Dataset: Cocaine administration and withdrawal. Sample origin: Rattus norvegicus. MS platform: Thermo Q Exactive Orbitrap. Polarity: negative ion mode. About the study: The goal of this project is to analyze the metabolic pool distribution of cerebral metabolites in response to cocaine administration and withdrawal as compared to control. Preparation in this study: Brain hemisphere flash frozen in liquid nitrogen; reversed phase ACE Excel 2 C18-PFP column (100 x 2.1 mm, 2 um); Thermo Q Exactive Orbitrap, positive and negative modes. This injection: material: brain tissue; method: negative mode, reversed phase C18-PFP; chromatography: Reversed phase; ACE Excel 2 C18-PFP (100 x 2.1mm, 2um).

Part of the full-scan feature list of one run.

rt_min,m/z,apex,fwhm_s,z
4.63,239.2,3.6e4,2,1
4.63,557.8,7.4e3,3,-
4.63,643.5,7.3e3,2,-
4.63,388.3,5.3e3,10,-
4.64,621.5,3.1e4,2,1
4.64,424.3,7.9e3,4,-
4.64,446.3,7.7e3,4,-
4.65,504.8,8.2e3,2,-
4.65,463.4,6.2e3,2,1
4.65,736.9,6.0e3,2,1
4.65,586.9,3.0e4,2,1
4.65,631.2,9.4e3,2,-
4.65,610.5,8.2e3,2,-
4.65,338.3,7.9e3,2,-
4.65,653.2,6.9e3,3,-
4.65,236.2,6.5e3,2,-
4.65,632.4,6.2e3,2,-
4.65,421.2,5.8e3,4,-
4.65,250.3,5.3e3,6,-
4.66,299.3,1.9e4,2,1
4.66,627.0,1.0e4,2,-
4.66,649.4,8.1e3,1,1
4.66,982.9,6.3e3,3,-
4.66,671.1,5.8e3,5,-
4.67,667.3,1.8e4,2,1
4.67,689.4,1.6e4,2,1
4.67,772.4,1.0e4,4,1
4.67,645.0,9.7e3,3,1
4.67,375.2,5.6e3,3,-
4.68,416.8,3.2e4,2,1
4.68,439.2,2.4e4,2,-
4.68,522.8,1.1e4,2,-
4.68,205.0,6.7e3,4,-
4.68,414.3,8.4e3,2,-
4.68,651.1,6.8e3,4,-
4.71,364.2,3.2e4,2,1
4.71,167.0,1.1e4,10,1
4.71,253.2,6.6e3,2,-
4.71,298.3,5.5e3,3,-
4.73,357.1,2.6e4,3,1
4.73,339.3,1.1e4,3,1
4.73,271.2,1.0e4,2,-
4.73,440.4,9.4e3,12,-
4.73,315.2,8.4e3,5,-
4.73,441.3,5.6e3,5,-
4.73,996.6,5.5e3,3,-
4.73,462.3,5.4e3,2,-
4.74,395.3,9.5e3,2,-
4.75,250.8,1.4e4,17,-
4.75,301.2,8.9e3,3,-
4.75,272.8,9.5e3,13,-
4.75,484.9,5.7e3,3,-
4.76,401.0,8.6e3,10,-
4.76,228.4,7.6e3,9,-
4.78,193.1,7.2e3,2,-
4.78,320.2,6.6e3,3,1
4.78,356.2,2.0e4,2,-
4.78,425.2,1.6e4,2,1
4.78,303.2,1.3e4,2,-
4.78,213.1,1.1e4,3,1
4.78,281.2,9.1e3,2,-
4.80,227.2,1.5e4,2,-
4.80,502.3,7.6e3,2,-
4.81,374.3,3.2e4,2,1
4.81,359.3,3.0e4,2,1
4.81,348.1,9.9e3,1,-
4.81,350.1,5.8e3,4,-
4.82,505.9,2.7e4,2,1
4.82,209.1,1.1e4,2,-
4.82,379.2,9.1e3,3,-
4.82,527.3,8.8e3,3,-
4.82,440.8,6.0e3,4,1
4.82,406.3,2.0e4,2,1
4.82,317.2,1.4e4,2,-
4.82,477.3,7.5e3,4,-
4.82,428.3,6.7e3,2,-
4.82,334.3,5.7e3,4,-
4.83,405.4,1.2e4,2,-
4.83,427.3,6.3e3,2,-
4.83,318.4,5.4e3,4,-
4.84,327.2,1.1e4,2,-
4.84,859.2,5.2e3,3,-
4.85,345.5,2.7e4,2,1
4.85,344.5,2.5e4,2,-
4.85,343.5,2.1e4,2,-
4.85,342.5,1.5e4,3,-
4.85,341.4,9.2e3,2,-
4.85,172.1,8.1e3,2,-
4.85,340.4,7.2e3,6,-
4.86,857.4,2.8e4,2,-
4.86,452.3,7.0e3,2,-
4.86,366.2,6.7e3,3,-
4.86,213.1,3.5e4,2,1
4.86,335.2,3.3e4,2,1
4.86,441.3,9.2e3,2,-
4.86,453.4,8.4e3,3,-
4.86,322.3,6.2e3,5,-
4.87,693.6,1.8e4,2,1
4.87,337.3,1.2e4,2,-
4.88,287.3,2.3e4,2,1
4.88,431.4,1.6e4,2,-
4.88,392.4,6.8e3,4,-
4.89,455.4,3.8e4,2,1
4.89,477.2,1.1e4,2,-
4.89,180.2,1.1e4,2,-
4.89,383.3,9.6e3,2,-
4.89,386.4,7.9e3,3,-
4.89,467.1,7.2e3,3,1
4.89,348.2,7.1e3,3,-
4.89,181.0,6.0e3,3,-
4.89,481.1,1.4e4,2,1
4.89,416.4,9.3e3,2,-
4.90,959.2,1.2e4,3,-
4.90,223.1,9.3e3,2,-
4.90,837.7,8.9e3,5,1
4.90,302.4,7.7e3,2,-
4.90,551.2,6.0e3,2,-
4.90,352.5,5.5e3,4,-
4.90,664.5,5.4e3,3,-
4.91,381.2,3.3e4,1,1
4.91,236.2,3.0e4,2,1
4.91,380.2,1.9e4,2,-
4.91,257.2,1.4e4,2,1
4.91,235.1,1.2e4,2,-
4.91,195.1,9.5e3,2,-
4.91,988.2,8.3e3,3,-
4.91,239.2,8.0e3,5,-
4.91,384.3,6.4e3,3,-
4.91,460.8,6.1e3,1,-
4.91,260.2,6.0e3,3,-
4.91,187.2,1.4e4,2,-
4.91,281.2,1.0e4,3,-
4.91,286.8,7.6e3,3,-
4.91,483.2,7.4e3,5,1
4.91,563.2,6.3e3,3,-
4.91,266.3,5.6e3,3,-
4.91,356.3,5.2e3,6,-
4.92,311.3,2.2e4,6,1
4.92,183.2,1.3e4,3,-
4.92,433.3,8.2e3,2,-
4.93,297.2,3.5e4,1,1
4.93,848.3,1.6e4,2,-
4.93,535.4,1.4e4,3,1
4.93,403.3,8.3e3,2,-
4.93,390.3,8.1e3,2,-
4.93,565.3,7.2e3,1,1
4.94,892.5,6.3e3,3,-
4.94,360.4,5.9e3,3,-
4.94,879.7,5.3e3,2,-
4.94,250.2,1.8e4,2,-
4.94,315.2,1.5e4,2,-
4.94,901.4,5.3e3,3,-
4.95,253.2,1.6e4,2,1
4.95,945.8,7.8e3,5,-
4.95,421.3,6.3e3,8,-
4.96,265.2,9.9e3,10,-
4.97,339.3,2.3e4,2,1
4.97,319.3,2.1e4,2,1
4.97,211.0,1.3e4,2,1
4.97,889.3,8.7e3,4,-
4.97,931.3,7.3e3,4,-
4.97,457.3,6.7e3,4,-
4.97,856.4,5.3e3,4,-
4.97,358.3,5.3e3,5,-
4.97,449.2,2.5e4,2,1
4.97,399.2,1.6e4,2,-
4.97,309.2,1.1e4,8,-
4.97,207.1,7.9e3,5,-
4.97,980.6,7.6e3,3,-
4.97,389.2,6.9e3,3,-
4.97,854.4,6.4e3,4,1
4.98,400.4,2.3e4,2,1
4.98,433.4,9.8e3,3,-
4.98,380.1,9.5e3,1,-
4.98,344.2,9.1e3,4,-
4.98,386.3,8.5e3,2,-
4.98,365.3,5.8e3,6,-
4.98,372.2,5.5e3,2,-
4.99,248.2,2.1e4,4,-
4.99,519.2,2.0e4,3,1
4.99,536.4,1.6e4,2,-
4.99,475.3,1.4e4,2,-
4.99,277.2,1.2e4,2,-
4.99,413.0,9.8e3,2,-
4.99,602.2,7.8e3,4,-
4.99,488.3,7.7e3,3,-
4.99,583.3,7.5e3,4,1
4.99,249.2,7.2e3,2,-
4.99,880.5,7.1e3,1,-
4.99,521.3,6.5e3,3,-
4.99,572.3,6.4e3,8,1
4.99,997.5,6.1e3,7,-
4.99,351.2,5.8e3,3,-
5.00,195.2,2.6e4,2,-
5.00,325.3,2.0e4,3,1
5.00,486.3,9.5e3,2,-
5.00,620.2,7.5e3,5,-
5.00,424.4,7.5e3,2,-
5.00,625.2,6.8e3,4,-
5.00,571.1,5.9e3,4,-
